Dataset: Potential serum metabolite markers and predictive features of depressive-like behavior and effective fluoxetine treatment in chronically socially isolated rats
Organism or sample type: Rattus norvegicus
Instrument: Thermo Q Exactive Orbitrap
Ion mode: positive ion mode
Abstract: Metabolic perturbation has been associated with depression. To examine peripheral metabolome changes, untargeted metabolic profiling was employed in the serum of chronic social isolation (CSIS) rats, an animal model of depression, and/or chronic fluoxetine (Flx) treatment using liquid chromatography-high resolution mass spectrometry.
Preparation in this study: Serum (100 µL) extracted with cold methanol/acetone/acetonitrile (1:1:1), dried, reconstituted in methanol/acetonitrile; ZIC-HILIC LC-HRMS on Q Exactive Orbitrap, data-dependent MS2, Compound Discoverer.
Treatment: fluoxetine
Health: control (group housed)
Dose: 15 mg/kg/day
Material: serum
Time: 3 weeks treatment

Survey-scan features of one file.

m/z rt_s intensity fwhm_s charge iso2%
83.0652 169 9.6e4 10 - -
175.0862 169 9.6e4 30 - -
174.0758 169 9.3e4 13 - -
259.1281 169 9.2e4 17 - -
140.0703 169 5.7e4 26 - -
83.0697 169 5.2e4 16 - -
106.0524 169 4.5e4 95 - -
107.0602 169 3.9e4 43 - -
182.0808 169 3.7e4 49 - -
251.1022 169 3.3e4 10 - -
244.1901 169 3.2e4 13 - -
220.1176 169 3.1e4 13 - -
262.1276 169 2.8e4 33 - -
209.1169 169 2.8e4 13 - -
146.0267 169 2.6e4 37 - -
83.0813 169 2.5e4 23 - -
195.1123 172 1.3e6 13 1 -
414.1299 172 6.8e5 16 1 32
213.1229 172 3.5e5 13 - -
148.0389 172 2.4e5 13 - -
494.5645 172 2.2e5 13 - -
170.1171 172 1.8e5 16 - -
513.2976 172 1.8e5 13 - -
199.1072 172 1.5e5 13 - -
273.1434 172 1.4e5 10 - -
168.0651 172 1.2e5 13 - -
496.2712 172 8.2e4 13 - -
182.1534 172 6.1e4 16 - -
145.9852 172 5.1e4 33 - -
158.0808 172 4.3e4 10 - -
158.0961 172 4.1e4 40 - -
138.0546 172 2.9e4 16 - -
130.0495 175 1.4e6 13 - -
162.0543 175 1.0e6 13 - -
166.0490 175 8.0e5 29 - -
148.0753 175 4.6e5 13 - -
171.0760 175 1.8e5 13 - -
454.2086 178 1.4e6 13 - -
116.0525 178 6.1e5 13 - -
120.0653 178 5.4e5 16 - -
115.0525 178 4.4e5 20 - -
163.0576 178 4.0e5 16 - -
145.0314 178 3.8e5 13 - -
101.0707 178 1.5e5 43 - -
357.1562 182 5.2e5 16 - -
317.0611 182 5.2e5 16 - -
238.0718 182 4.9e5 26 - -
152.0616 182 1.7e5 29 - -
238.1187 185 1.1e6 20 - -
238.0755 185 1.1e6 20 - -
83.0575 185 6.8e5 26 - -
154.0773 185 6.6e5 23 - -
125.0100 185 3.2e5 20 - -
238.1501 185 3.2e5 20 - -
101.0373 185 1.8e5 20 - -
495.6511 185 1.2e5 33 - -
151.0304 188 1.5e6 20 - -
239.0892 188 1.3e6 20 - -
60.0229 188 1.1e6 20 - -
115.0533 188 1.1e6 26 - -
240.0791 188 1.0e6 26 - -
129.0696 188 9.1e5 20 1 -
141.0098 188 8.9e5 20 - -
153.0694 188 8.6e5 20 - -
140.0258 188 7.5e5 20 - -
143.0852 188 6.4e5 16 - -
168.0805 188 6.1e5 16 - -
138.9942 188 5.0e5 16 - -
144.0929 188 4.9e5 20 - -
118.0648 188 3.5e5 20 - -
142.0229 188 3.4e5 16 - -
172.0878 188 3.4e5 16 - -
237.0909 188 3.2e5 20 - -
137.0140 188 3.2e5 20 - -
143.0069 188 3.1e5 20 - -
116.0570 188 2.9e5 13 - -
130.0773 188 2.8e5 20 - -
240.1947 188 2.6e5 23 - -
142.0774 188 2.4e5 20 - -
149.0143 188 2.1e5 20 - -
144.0564 188 2.0e5 20 - -
91.9498 188 2.0e5 23 - -
60.2738 188 1.6e5 20 - -
141.0694 188 1.6e5 23 - -
182.0363 188 1.5e5 23 - -
167.0386 188 1.5e5 29 - -
185.1196 188 1.4e5 23 - -
67.0538 188 1.1e5 20 - -
77.0375 188 9.7e4 26 - -
238.0581 191 1.4e6 26 - -
475.1901 191 8.9e5 16 1 80
84.0572 191 6.9e5 66 - -
342.3355 191 6.6e5 16 - -
240.0758 191 5.0e5 16 - -
116.0610 191 4.8e5 20 - -
366.3356 191 4.8e5 16 - -
240.0552 191 4.3e5 23 - -
248.0832 191 3.7e5 20 - -
130.0648 191 2.9e5 23 - -
114.0102 191 2.6e5 20 - -
